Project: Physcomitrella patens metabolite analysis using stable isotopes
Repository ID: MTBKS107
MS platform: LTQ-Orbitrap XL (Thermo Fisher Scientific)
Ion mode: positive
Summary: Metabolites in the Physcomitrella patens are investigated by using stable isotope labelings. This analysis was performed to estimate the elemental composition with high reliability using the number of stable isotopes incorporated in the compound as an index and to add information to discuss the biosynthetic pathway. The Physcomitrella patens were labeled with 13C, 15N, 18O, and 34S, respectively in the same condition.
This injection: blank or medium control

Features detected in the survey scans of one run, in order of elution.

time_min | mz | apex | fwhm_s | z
0.30 | 158.961 | 4.8e5 | 33 | -
0.34 | 186.956 | 3.9e5 | 18 | -
0.38 | 171.149 | 1.3e5 | 36 | -
0.38 | 110.020 | 1.1e5 | 23 | -
0.42 | 135.102 | 3.1e4 | 18 | -
0.68 | 158.003 | 2.2e5 | 66 | -
0.76 | 158.961 | 4.3e5 | 33 | -
0.76 | 186.956 | 3.5e5 | 59 | -
0.76 | 195.088 | 1.4e5 | 46 | -
0.89 | 171.149 | 1.3e5 | 33 | -
0.89 | 110.020 | 9.4e4 | 25 | -
0.98 | 182.985 | 3.3e5 | 38 | -
0.98 | 141.959 | 1.5e5 | 13 | -
0.98 | 199.029 | 5.8e4 | 115 | -
1.02 | 110.020 | 1.0e5 | 43 | -
1.06 | 141.959 | 1.2e5 | 20 | -
1.32 | 113.964 | 4.8e4 | 23 | -
1.49 | 171.149 | 1.4e5 | 31 | -
1.74 | 110.020 | 6.8e4 | 72 | -
1.78 | 171.149 | 1.4e5 | 25 | -
1.83 | 158.003 | 2.1e5 | 23 | -
1.83 | 113.964 | 3.9e4 | 139 | -
1.95 | 182.985 | 3.2e5 | 150 | -
1.99 | 158.003 | 2.0e5 | 25 | -
2.08 | 195.088 | 1.6e5 | 74 | -
2.08 | 223.064 | 1.8e4 | 103 | -
2.64 | 171.149 | 1.4e5 | 26 | -
2.72 | 195.088 | 1.8e5 | 44 | -
2.72 | 135.102 | 2.1e4 | 13 | -
2.81 | 208.191 | 3.5e4 | 574 | -
2.85 | 141.959 | 1.9e5 | 23 | -
2.94 | 171.149 | 1.3e5 | 15 | -
3.11 | 141.959 | 1.9e5 | 13 | -
3.33 | 141.959 | 2.0e5 | 31 | -
3.33 | 195.088 | 1.7e5 | 47 | -
3.54 | 158.961 | 9.5e4 | 42 | -
3.94 | 182.985 | 2.6e5 | 34 | -
3.94 | 141.959 | 2.2e5 | 44 | -
3.94 | 171.149 | 1.3e5 | 47 | -
3.94 | 324.217 | 2.8e4 | 601 | -
4.02 | 163.133 | 3.9e4 | 13 | -
4.02 | 250.991 | 2.0e4 | 285 | -
4.07 | 158.003 | 9.7e4 | 10 | -
4.28 | 158.003 | 9.1e4 | 18 | -
4.33 | 141.959 | 2.2e5 | 26 | -
4.41 | 195.088 | 1.7e5 | 50 | -
4.46 | 141.959 | 2.2e5 | 16 | -
4.55 | 204.027 | 3.6e4 | 292 | -
4.59 | 158.003 | 1.2e5 | 31 | -
4.63 | 141.959 | 2.9e5 | 13 | -
4.63 | 171.149 | 1.3e5 | 16 | -
4.68 | 182.985 | 3.1e5 | 18 | -
4.68 | 125.986 | 3.3e4 | 23 | -
4.68 | 184.986 | 2.5e4 | 26 | -
4.68 | 102.034 | 1.6e4 | 23 | -
4.72 | 149.953 | 2.0e4 | 10 | -
4.72 | 190.979 | 1.6e4 | 13 | -
4.81 | 250.051 | 3.2e4 | 186 | -
4.85 | 158.961 | 6.1e4 | 10 | -
4.89 | 141.959 | 3.0e5 | 26 | -
4.98 | 171.149 | 9.5e4 | 21 | -
5.37 | 141.959 | 2.4e5 | 13 | -
5.72 | 230.985 | 1.8e4 | 282 | -
5.77 | 232.980 | 2.9e5 | 312 | -
5.77 | 195.088 | 1.7e5 | 84 | -
5.77 | 158.961 | 6.0e4 | 113 | -
5.77 | 191.954 | 2.9e4 | 225 | -
6.07 | 141.959 | 2.3e5 | 21 | -
6.20 | 262.172 | 2.9e4 | 45 | -
6.60 | 227.035 | 2.3e4 | 163 | -
6.78 | 209.964 | 2.9e4 | 147 | -
6.78 | 118.943 | 1.9e4 | 152 | -
6.86 | 141.959 | 2.9e5 | 16 | -
6.86 | 192.159 | 5.3e4 | 8 | -
6.86 | 134.118 | 2.5e4 | 10 | -
6.91 | 158.003 | 6.4e4 | 33 | -
6.91 | 223.980 | 3.5e4 | 66 | -
6.95 | 141.959 | 3.4e5 | 20 | 1
6.95 | 187.964 | 2.2e4 | 28 | -
6.95 | 163.977 | 2.2e4 | 28 | -
6.95 | 190.029 | 2.0e4 | 28 | -
6.95 | 149.003 | 2.0e4 | 28 | -
6.95 | 177.956 | 1.5e4 | 17 | -
6.99 | 182.985 | 3.9e5 | 247 | -
6.99 | 172.977 | 2.5e5 | 28 | 1
6.99 | 214.004 | 4.1e4 | 22 | -
6.99 | 170.982 | 1.6e4 | 22 | -
7.03 | 173.985 | 3.6e4 | 53 | -
7.07 | 195.088 | 1.9e5 | 15 | -
7.11 | 171.149 | 1.3e5 | 74 | -
7.11 | 163.133 | 5.5e4 | 273 | -
7.15 | 195.088 | 2.0e5 | 20 | -
7.24 | 195.026 | 2.1e4 | 53 | -
7.28 | 141.959 | 2.9e5 | 18 | -
7.32 | 273.077 | 3.8e4 | 48 | -
7.36 | 132.958 | 3.9e4 | 58 | -
7.41 | 199.975 | 2.8e4 | 51 | -
7.49 | 154.119 | 4.3e4 | 153 | -
7.53 | 262.172 | 3.0e4 | 49 | -
7.58 | 141.959 | 2.8e5 | 15 | -
